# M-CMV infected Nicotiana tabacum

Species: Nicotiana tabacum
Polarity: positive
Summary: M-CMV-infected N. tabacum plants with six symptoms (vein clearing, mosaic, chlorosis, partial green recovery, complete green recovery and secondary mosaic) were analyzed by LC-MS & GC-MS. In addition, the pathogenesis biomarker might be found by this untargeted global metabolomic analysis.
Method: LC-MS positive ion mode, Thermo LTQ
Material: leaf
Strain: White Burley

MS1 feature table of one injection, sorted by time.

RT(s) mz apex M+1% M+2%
1 179.0 5.0e4 - -
1 281.9 3.1e4 - -
1 296.8 3.0e4 - -
1 364.9 2.0e4 32 -
8 303.5 1.7e4 - -
21 286.3 1.3e4 - -
29 303.5 1.4e4 - -
31 467.8 2.6e4 - -
31 653.8 2.2e4 - -
31 519.5 2.1e4 - -
31 488.2 1.7e4 - -
31 558.3 1.6e4 - -
31 392.6 1.6e4 - -
31 365.6 1.5e4 - -
31 659.9 1.4e4 - -
32 363.8 4.8e4 - -
32 568.7 2.9e4 - -
32 537.3 2.5e4 - -
32 268.2 2.2e4 - -
32 292.2 2.1e4 - -
32 211.0 1.9e4 - -
32 910.1 1.8e4 - -
32 296.6 1.7e4 - -
32 733.2 1.5e4 - -
32 684.2 1.5e4 - -
32 802.5 1.5e4 - -
32 495.8 1.3e4 - -
32 475.0 6.9e4 - -
32 264.9 6.8e4 - -
32 416.9 4.2e4 - -
32 418.7 3.5e4 - -
32 473.9 2.7e4 - -
32 580.1 2.7e4 - -
32 408.6 2.5e4 - -
32 477.0 2.2e4 - -
32 534.9 2.2e4 - -
32 374.8 2.2e4 - -
32 576.4 2.1e4 - -
32 466.0 1.6e4 - -
32 604.1 1.5e4 - -
32 441.0 1.5e4 - -
32 258.6 1.4e4 - -
33 212.1 7.1e4 - -
33 263.7 5.4e4 - -
33 459.9 4.6e4 - -
33 476.1 3.9e4 - -
33 461.2 3.5e4 - -
33 503.5 3.5e4 - -
33 559.1 3.1e4 - -
33 532.9 3.1e4 - -
33 433.1 2.9e4 - -
33 391.9 2.6e4 - -
33 400.2 2.5e4 - -
33 691.0 2.3e4 - -
33 857.8 2.1e4 - -
33 562.1 2.0e4 - -
33 713.1 1.8e4 - -
33 454.0 1.7e4 - -
33 229.1 1.7e4 - -
33 637.3 1.6e4 - -
33 349.5 1.5e4 - -
33 714.3 1.5e4 - -
33 153.9 6.7e4 - -
33 262.2 6.5e4 - -
33 276.6 4.8e4 - -
33 556.4 3.9e4 - -
33 188.2 3.5e4 - -
33 364.8 3.4e4 - -
33 961.1 3.2e4 - -
33 142.2 3.0e4 - -
33 498.1 2.7e4 - -
33 126.0 2.6e4 - -
33 605.2 2.5e4 - -
33 231.1 2.3e4 - -
33 437.4 2.2e4 - -
33 525.9 2.2e4 - -
33 695.2 2.2e4 - -
33 407.8 2.0e4 - -
33 761.9 1.9e4 - -
33 766.9 1.9e4 - -
33 275.0 1.9e4 - -
33 595.1 1.7e4 - -
33 439.9 1.6e4 - -
33 817.8 1.5e4 - -
33 490.2 5.3e4 - -
33 482.0 4.6e4 - -
33 590.1 4.2e4 - -
33 203.1 3.8e4 - -
33 616.8 3.7e4 - -
33 469.1 3.4e4 - -
33 740.9 3.4e4 - -
33 451.8 3.3e4 - -
33 430.1 3.2e4 - -
33 752.6 3.2e4 - -
33 704.0 3.1e4 - -
33 425.7 2.9e4 - -
33 305.9 2.9e4 - -
33 648.4 2.9e4 - -
33 598.8 2.8e4 - -
33 360.7 2.7e4 - -
33 671.8 2.7e4 - -
33 512.8 2.7e4 - -
33 992.1 2.6e4 - -
33 281.0 2.5e4 - -
33 749.3 2.5e4 - -
33 395.7 2.4e4 - -
33 896.7 2.4e4 - -
33 898.3 2.2e4 - -
33 545.0 2.1e4 - -
33 392.9 2.0e4 - -
33 650.6 2.0e4 - -
33 371.0 1.9e4 - -
33 206.0 1.9e4 - -
33 282.2 1.7e4 - -
33 333.1 1.5e4 - -
33 240.7 1.4e4 - -
33 780.9 1.4e4 - -
34 198.0 6.7e4 - -
34 160.1 6.6e4 - -
34 531.9 5.6e4 - -
34 575.7 4.1e4 - -
34 799.6 4.1e4 - -
34 208.1 3.8e4 - -
34 603.1 3.6e4 - -
34 469.5 3.5e4 - -
34 379.0 3.5e4 - -
34 540.9 3.2e4 - -
34 503.0 3.1e4 - -
34 129.1 3.1e4 - -
34 530.2 3.0e4 - -
34 933.0 3.0e4 - -
34 834.0 2.9e4 - -
34 856.7 2.8e4 - -
34 782.0 2.8e4 - -
34 492.1 2.7e4 - -
34 390.8 2.7e4 - -
34 296.9 2.6e4 - -
34 656.7 2.6e4 - -
34 636.0 2.5e4 - -
34 815.1 2.5e4 - -
34 411.9 2.5e4 - -
34 283.1 2.5e4 - -
34 271.4 2.4e4 - -
34 917.1 2.4e4 - -
34 841.6 2.4e4 - -
34 542.4 2.4e4 - -
34 548.0 2.2e4 - -
34 953.0 2.2e4 - -
34 596.4 2.2e4 - -
34 795.0 2.1e4 72 -
34 499.2 2.1e4 - -
34 424.3 2.0e4 - -
34 500.8 2.0e4 - -
34 486.5 1.8e4 - -
34 862.0 1.8e4 - -
34 256.2 1.7e4 - -
34 926.4 1.7e4 - -
34 210.7 1.6e4 - -
34 583.1 1.6e4 - -
34 812.5 1.5e4 - -
34 260.1 1.5e4 - -
34 288.9 1.4e4 - -
34 588.9 5.7e4 - -
34 155.0 4.9e4 - -
34 760.2 3.7e4 - -
34 161.0 3.6e4 - -
34 428.2 3.1e4 - -
34 389.4 3.0e4 - -
34 730.8 3.0e4 - -
34 174.0 2.9e4 - -
34 692.0 2.8e4 - -
34 660.9 2.7e4 - -
34 560.6 2.6e4 - -
34 638.5 2.5e4 - -
34 585.7 2.4e4 - -
34 819.1 2.4e4 - -
34 354.7 2.3e4 - -
34 923.2 2.3e4 - -
34 400.8 2.2e4 - -
34 484.8 2.2e4 - -
34 839.0 2.1e4 - -
34 751.8 2.0e4 - -
34 983.9 1.8e4 - -
34 516.1 1.8e4 - -
34 579.1 1.6e4 - -
34 878.3 1.5e4 - -
34 509.2 1.5e4 - -
34 492.6 1.5e4 - -
35 264.0 7.3e4 - -
35 134.2 6.7e4 - -
35 347.7 4.5e4 - -
35 462.0 4.5e4 - -
35 505.4 4.3e4 - -
35 604.7 4.2e4 - -
35 255.1 3.6e4 - -
35 434.1 3.4e4 - -
35 594.7 3.4e4 - -
35 576.6 3.4e4 - -
35 676.8 3.3e4 - -
35 561.2 3.1e4 - -
